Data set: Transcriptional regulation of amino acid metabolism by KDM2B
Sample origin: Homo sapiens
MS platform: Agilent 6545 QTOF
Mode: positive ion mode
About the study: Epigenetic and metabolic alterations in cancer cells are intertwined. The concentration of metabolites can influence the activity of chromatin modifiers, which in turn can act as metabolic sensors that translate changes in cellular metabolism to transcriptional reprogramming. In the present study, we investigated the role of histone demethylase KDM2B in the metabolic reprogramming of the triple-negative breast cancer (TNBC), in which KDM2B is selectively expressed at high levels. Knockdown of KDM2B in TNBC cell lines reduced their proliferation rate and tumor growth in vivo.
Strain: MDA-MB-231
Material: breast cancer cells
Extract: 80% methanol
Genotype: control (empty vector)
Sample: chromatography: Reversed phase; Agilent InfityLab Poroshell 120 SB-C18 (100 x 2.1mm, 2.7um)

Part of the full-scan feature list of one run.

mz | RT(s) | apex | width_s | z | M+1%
292.175 | 510 | 1.8e5 | 54 | - | -
201.112 | 510 | 2.1e5 | 33 | - | -
173.029 | 511 | 7.1e5 | 9 | - | -
128.107 | 512 | 5.3e5 | 19 | - | -
344.254 | 513 | 2.1e5 | 3 | - | -
316.175 | 513 | 1.7e5 | 6 | - | -
109.101 | 513 | 7.1e5 | 5 | - | -
276.180 | 513 | 3.1e5 | 9 | - | -
299.625 | 513 | 2.2e5 | 28 | 3 | 63
301.285 | 514 | 3.0e5 | 7 | 2 | 44
657.731 | 515 | 6.6e5 | 5 | 3 | 133
493.799 | 515 | 2.5e5 | 4 | 2 | 33
493.549 | 515 | 2.0e5 | 4 | 2 | 60
332.206 | 515 | 4.0e5 | 17 | 1 | 18
294.919 | 515 | 3.0e5 | 318 | - | -
346.186 | 515 | 1.9e5 | 82 | - | -
549.313 | 516 | 4.1e5 | 4 | 2 | 50
360.238 | 516 | 3.5e5 | 6 | 1 | 20
336.201 | 516 | 2.3e5 | 17 | 1 | 16
406.243 | 516 | 1.9e5 | 14 | 1 | 22
434.274 | 516 | 1.8e5 | 14 | 1 | 25
277.118 | 516 | 1.7e5 | 4 | - | -
374.216 | 516 | 1.6e5 | 60 | 1 | 23
113.096 | 518 | 2.3e5 | 4 | - | -
559.797 | 518 | 2.0e5 | 4 | 2 | 56
166.984 | 518 | 2.7e5 | 16 | - | -
794.891 | 518 | 2.0e5 | 4 | 2 | 77
530.263 | 519 | 2.7e5 | 4 | 3 | 77
687.140 | 520 | 5.4e5 | 6 | 2 | 52
550.113 | 520 | 5.3e5 | 6 | - | -
550.313 | 520 | 3.2e5 | 6 | - | -
503.306 | 520 | 2.6e5 | 5 | 1 | 23
366.175 | 520 | 1.9e5 | 4 | 1 | 17
549.912 | 520 | 6.6e5 | 5 | - | -
686.888 | 520 | 4.2e5 | 5 | 2 | 126
549.713 | 520 | 3.9e5 | 6 | 1 | 14
471.281 | 520 | 3.8e5 | 4 | 1 | 27
232.154 | 520 | 3.1e5 | 29 | - | -
652.313 | 520 | 2.6e5 | 4 | 3 | 78
458.261 | 520 | 1.7e5 | 5 | 3 | 118
458.429 | 521 | 2.3e5 | 6 | 3 | 62
155.070 | 522 | 2.2e5 | 4 | - | -
190.107 | 522 | 1.9e5 | 6 | - | -
172.977 | 523 | 7.4e5 | 214 | - | -
320.206 | 523 | 2.2e5 | 39 | 1 | 15
761.195 | 523 | 2.9e5 | 4 | 1 | 37
160.005 | 523 | 2.8e5 | 88 | - | -
382.098 | 524 | 3.1e5 | 4 | 2 | 30
274.201 | 525 | 7.5e5 | 10 | 1 | 14
246.169 | 525 | 7.1e5 | 11 | 1 | 14
283.164 | 525 | 2.3e5 | 3 | - | -
330.191 | 525 | 1.9e5 | 101 | - | -
120.081 | 525 | 1.7e5 | 3 | - | -
668.353 | 525 | 1.6e5 | 4 | - | -
350.207 | 525 | 6.1e5 | 5 | 1 | 18
276.144 | 525 | 3.9e5 | 14 | 1 | 13
595.551 | 525 | 2.7e5 | 4 | 2 | 62
595.803 | 525 | 2.0e5 | 4 | 2 | 40
229.143 | 525 | 1.9e5 | 14 | - | -
793.733 | 525 | 1.7e5 | 4 | 3 | 122
366.175 | 527 | 2.9e5 | 6 | 1 | 19
344.254 | 528 | 4.0e5 | 4 | 1 | 22
143.106 | 528 | 3.1e5 | 7 | - | -
86.060 | 528 | 2.3e5 | 28 | - | -
167.106 | 529 | 2.2e5 | 16 | 1 | 13
373.243 | 530 | 1.5e6 | 4 | - | -
182.023 | 530 | 4.1e5 | 289 | - | -
659.655 | 530 | 4.1e5 | 4 | 3 | 86
260.185 | 530 | 2.9e5 | 29 | - | -
127.039 | 530 | 2.5e5 | 31 | - | -
664.986 | 530 | 2.4e5 | 4 | 3 | 107
346.222 | 530 | 1.8e5 | 6 | - | -
335.105 | 530 | 9.6e5 | 4 | 1 | 16
160.042 | 530 | 8.7e5 | 4 | - | -
380.163 | 530 | 8.7e5 | 5 | 1 | 18
272.131 | 530 | 5.8e5 | 4 | 1 | 20
460.121 | 530 | 2.3e5 | 5 | 1 | 18
536.804 | 530 | 1.9e5 | 4 | 2 | 77
97.065 | 531 | 2.5e5 | 240 | - | -
826.396 | 533 | 2.0e5 | 5 | 2 | 54
390.211 | 533 | 1.8e5 | 61 | - | -
418.242 | 533 | 1.6e5 | 14 | - | -
240.008 | 534 | 2.0e5 | 5 | - | -
272.034 | 535 | 2.4e5 | 4 | - | -
284.665 | 535 | 9.5e5 | 4 | 2 | 33
167.106 | 535 | 2.6e5 | 8 | - | -
409.143 | 535 | 2.1e5 | 4 | 1 | 18
568.324 | 535 | 2.1e5 | 5 | 1 | 35
676.365 | 535 | 1.6e5 | 4 | - | -
583.557 | 536 | 5.7e5 | 4 | 2 | 43
583.307 | 536 | 4.8e5 | 6 | 2 | 100
777.409 | 536 | 3.2e5 | 4 | 3 | 135
587.558 | 536 | 2.7e5 | 4 | 2 | 50
360.238 | 536 | 1.7e5 | 16 | 1 | 20
587.305 | 537 | 2.3e5 | 4 | 2 | 103
366.201 | 538 | 5.6e5 | 5 | 1 | 21
303.227 | 538 | 3.7e5 | 5 | - | -
697.374 | 538 | 1.8e5 | 4 | - | -
258.170 | 539 | 5.5e5 | 6 | - | -
276.126 | 539 | 5.4e5 | 4 | 1 | 14
547.331 | 539 | 1.8e5 | 5 | 1 | 25
830.443 | 540 | 7.4e5 | 5 | 3 | 142
697.624 | 540 | 1.7e5 | 4 | - | -
155.118 | 540 | 1.7e5 | 6 | - | -
316.175 | 540 | 1.7e5 | 11 | - | -
644.797 | 540 | 3.3e5 | 4 | 2 | 52
664.345 | 540 | 1.9e5 | 4 | 2 | 77
107.052 | 541 | 3.6e5 | 4 | - | -
481.212 | 541 | 3.4e5 | 4 | 1 | 22
364.232 | 541 | 3.1e5 | 9 | 1 | 25
336.201 | 541 | 2.9e5 | 9 | 1 | 17
274.164 | 541 | 2.0e5 | 41 | 1 | 11
907.492 | 541 | 1.9e5 | 5 | 2 | 88
259.238 | 542 | 2.0e5 | 4 | 2 | 42
121.068 | 542 | 2.0e5 | 4 | - | -
376.224 | 543 | 3.7e5 | 4 | 1 | 23
167.022 | 543 | 2.5e5 | 11 | - | -
774.636 | 543 | 2.4e5 | 4 | 2 | 54
346.222 | 543 | 1.7e5 | 12 | 1 | 31
774.386 | 543 | 1.5e5 | 5 | 2 | 132
634.859 | 543 | 2.3e5 | 5 | - | -
799.737 | 543 | 2.2e5 | 4 | 3 | 116
634.608 | 543 | 1.9e5 | 4 | 2 | 107
129.091 | 543 | 1.5e5 | 72 | - | -
334.185 | 544 | 3.8e5 | 16 | 1 | 16
362.217 | 544 | 3.8e5 | 16 | 1 | 19
838.427 | 544 | 2.7e5 | 4 | 2 | 50
145.990 | 544 | 1.7e5 | 271 | - | -
94.065 | 544 | 1.7e5 | 183 | - | -
316.227 | 544 | 1.6e5 | 5 | - | -
204.101 | 545 | 3.0e5 | 4 | - | -
838.679 | 545 | 2.0e5 | 5 | - | -
369.234 | 545 | 2.0e5 | 4 | - | -
474.745 | 545 | 8.3e5 | 4 | 2 | 53
466.573 | 545 | 4.9e5 | 5 | 3 | 70
130.159 | 545 | 2.1e5 | 114 | - | -
291.116 | 546 | 1.1e6 | 4 | - | -
699.357 | 546 | 4.7e5 | 5 | 2 | 71
352.232 | 546 | 2.9e5 | 12 | 1 | 18
575.130 | 548 | 2.2e5 | 4 | 1 | 23
257.092 | 548 | 2.5e5 | 6 | - | -
536.309 | 548 | 1.8e5 | 3 | 1 | 27
714.325 | 549 | 2.6e5 | 3 | 2 | 75
381.111 | 549 | 2.6e5 | 5 | 1 | 23
722.838 | 549 | 2.2e5 | 4 | 2 | 77
292.209 | 550 | 2.4e5 | 4 | - | -
190.180 | 550 | 1.2e6 | 6 | - | -
278.193 | 550 | 1.1e6 | 6 | 1 | 13
276.065 | 550 | 1.0e6 | 5 | - | -
189.129 | 550 | 9.4e5 | 5 | - | -
233.190 | 550 | 7.4e5 | 5 | - | -
107.086 | 550 | 7.2e5 | 6 | - | -
81.070 | 550 | 6.4e5 | 5 | - | -
245.047 | 550 | 6.0e5 | 5 | - | -
277.197 | 550 | 5.9e5 | 6 | - | -
261.100 | 550 | 4.0e5 | 5 | - | -
229.074 | 550 | 3.1e5 | 4 | - | -
248.202 | 550 | 2.4e5 | 3 | - | -
188.133 | 550 | 2.1e5 | 4 | - | -
344.206 | 550 | 2.0e5 | 21 | - | -
94.042 | 551 | 3.0e5 | 5 | - | -
810.405 | 551 | 2.8e5 | 3 | - | -
360.237 | 551 | 2.2e5 | 12 | - | -
562.249 | 551 | 2.1e5 | 3 | 2 | 55
810.155 | 551 | 2.0e5 | 4 | 2 | 91
814.154 | 551 | 1.7e5 | 3 | - | -
250.128 | 551 | 1.7e5 | 9 | - | -
86.060 | 552 | 2.2e5 | 13 | - | -
215.070 | 552 | 6.5e5 | 10 | 1 | 16
205.003 | 552 | 5.7e5 | 333 | - | -
166.985 | 552 | 2.7e5 | 7 | - | -
515.169 | 553 | 4.0e5 | 6 | 1 | 27
209.201 | 553 | 2.5e5 | 6 | - | -
351.191 | 553 | 1.9e5 | 4 | - | -
563.798 | 553 | 1.7e5 | 4 | 2 | 77
303.227 | 554 | 3.2e5 | 7 | - | -
575.292 | 554 | 1.9e5 | 4 | 2 | 48
194.117 | 555 | 4.8e5 | 358 | - | -
344.254 | 555 | 4.3e5 | 4 | 1 | 15
562.498 | 555 | 8.0e5 | 6 | - | -
703.121 | 555 | 5.6e5 | 6 | - | -
453.343 | 555 | 2.4e5 | 5 | 1 | 33
702.370 | 556 | 9.0e5 | 6 | 2 | 130
322.100 | 556 | 2.7e5 | 15 | - | -
702.622 | 557 | 1.4e6 | 6 | 1 | 10
608.385 | 557 | 1.4e6 | 5 | 1 | 28
313.209 | 557 | 8.9e5 | 4 | 2 | 24
761.194 | 557 | 7.8e5 | 5 | 1 | 39
562.099 | 557 | 6.7e5 | 6 | 1 | 15
381.602 | 557 | 6.5e5 | 5 | - | -
1080.057 | 557 | 2.3e5 | 4 | 2 | 107
582.655 | 557 | 2.2e5 | 4 | 3 | 65
304.696 | 557 | 1.9e5 | 4 | - | -
536.294 | 557 | 1.6e5 | 5 | 2 | 67
562.299 | 557 | 1.0e6 | 6 | - | -
745.713 | 557 | 6.3e5 | 4 | 3 | 113
562.700 | 557 | 4.9e5 | 6 | - | -
936.156 | 557 | 3.8e5 | 6 | 3 | 138
426.169 | 557 | 3.1e5 | 4 | 1 | 23
562.900 | 557 | 2.2e5 | 5 | - | -
